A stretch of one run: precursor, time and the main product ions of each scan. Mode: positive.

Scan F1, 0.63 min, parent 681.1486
80.9438 : 1
80.9482 : 11
82.9451 : 11
90.9767 : 1
104.1069 : 2
104.9926 : 3
140.9038 : 10
147.0034 : 2
158.9645 : 2
172.9792 : 2
177.0116 : 2
177.0263 : 5
203.0529 : 100
205.0571 : 1
221.0183 : 2
267.0455 : 65
280.0916 : 6
281.0955 : 2
320.9676 : 3
335.0332 : 59
365.1061 : 56
395.0508 : 2

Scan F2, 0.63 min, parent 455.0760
62.9823 : 3
80.9482 : 15
90.9769 : 3
104.9925 : 11
107.0083 : 2
110.0712 : 1
119.0082 : 2
135.0031 : 1
143.0083 : 1
147.0033 : 7
159.0037 : 1
172.9805 : 2
177.0135 : 8
189.0143 : 1
206.8946 : 5
207.0248 : 2
216.9236 : 3
220.9097 : 1
267.0456 : 100
288.8972 : 1
305.0832 : 2
335.0330 : 15

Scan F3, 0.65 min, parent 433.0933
62.9822 : 7
90.9768 : 2
104.9925 : 16
107.0077 : 1
116.9924 : 3
119.0081 : 6
135.0031 : 3
143.0084 : 2
147.0030 : 17
159.0032 : 2
165.0135 : 3
177.0136 : 7
189.0136 : 5
203.0529 : 3
207.0242 : 16
225.0348 : 3
267.0455 : 97
305.0848 : 2
365.1060 : 100

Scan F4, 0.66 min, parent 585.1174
80.9482 : 26
104.9922 : 2
185.0421 : 1
203.0534 : 2
267.0453 : 5
347.0956 : 18
365.1064 : 14
429.0983 : 2
527.1589 : 100

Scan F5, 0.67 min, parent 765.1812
80.9481 : 82
203.0526 : 2
207.0240 : 2
267.0456 : 9
365.1060 : 100
387.0886 : 1
423.0645 : 22
527.1582 : 5

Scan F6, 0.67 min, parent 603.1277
80.9481 : 88
203.0533 : 2
207.0246 : 1
267.0454 : 6
365.1059 : 100
423.0644 : 13

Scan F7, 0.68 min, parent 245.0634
70.0656 : 17
203.0529 : 35
204.0564 : 100
245.0636 : 69

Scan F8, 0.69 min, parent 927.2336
62.9709 : 1
73.0483 : 2
80.9481 : 26
123.9585 : 1
160.1982 : 1
203.0528 : 8
267.0460 : 4
270.7278 : 2
347.0949 : 9
365.1063 : 32
366.1112 : 3
382.7916 : 2
423.0653 : 2
429.0974 : 2
527.1592 : 100
585.1196 : 14

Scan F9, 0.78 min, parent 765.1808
68.9449 : 1
80.9481 : 66
81.0344 : 1
85.0286 : 12
97.0287 : 3
104.0743 : 2
127.0394 : 4
145.0501 : 10
163.0605 : 4
207.0249 : 2
267.0464 : 9
267.0723 : 2
310.3467 : 2
325.1140 : 4
365.1058 : 100
423.0646 : 19
474.6847 : 2
527.1578 : 4
634.6472 : 2

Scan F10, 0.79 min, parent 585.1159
56.9671 : 3
80.9481 : 26
85.0288 : 10
127.0396 : 5
145.0502 : 8
347.0956 : 18
365.1049 : 14
527.1585 : 100
574.3936 : 4

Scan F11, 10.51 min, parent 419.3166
57.0704 : 45
71.0859 : 100
85.1014 : 59
149.0235 : 70

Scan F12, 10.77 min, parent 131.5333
78.9990 : 4
88.0044 : 100
97.0097 : 39
98.9614 : 1
100.0145 : 1
106.0150 : 2
111.0204 : 11
115.9642 : 35
116.9722 : 4

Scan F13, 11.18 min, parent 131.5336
78.9991 : 4
87.0044 : 1
88.0044 : 100
97.0096 : 36
98.9612 : 2
100.0144 : 1
106.0148 : 1
111.0203 : 12
113.9639 : 1
115.9641 : 34
116.9720 : 4

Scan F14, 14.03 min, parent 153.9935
71.9406 : 7
79.9967 : 3
80.9955 : 6
89.0021 : 32
90.0008 : 65
92.0061 : 9
98.0074 : 10
99.0061 : 21
101.0111 : 100
102.0107 : 3
110.0166 : 9
112.0180 : 12
112.9668 : 11
113.0167 : 34
117.9595 : 16
118.9599 : 5
119.9572 : 23
135.9702 : 6
136.9708 : 3
137.9677 : 11
140.9755 : 4
142.9732 : 8

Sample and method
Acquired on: Q Exactive
Material: Mayonnaise
Extract: methanol-water 1:1
Method: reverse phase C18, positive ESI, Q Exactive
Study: Burger ingredients common human diet
MassIVE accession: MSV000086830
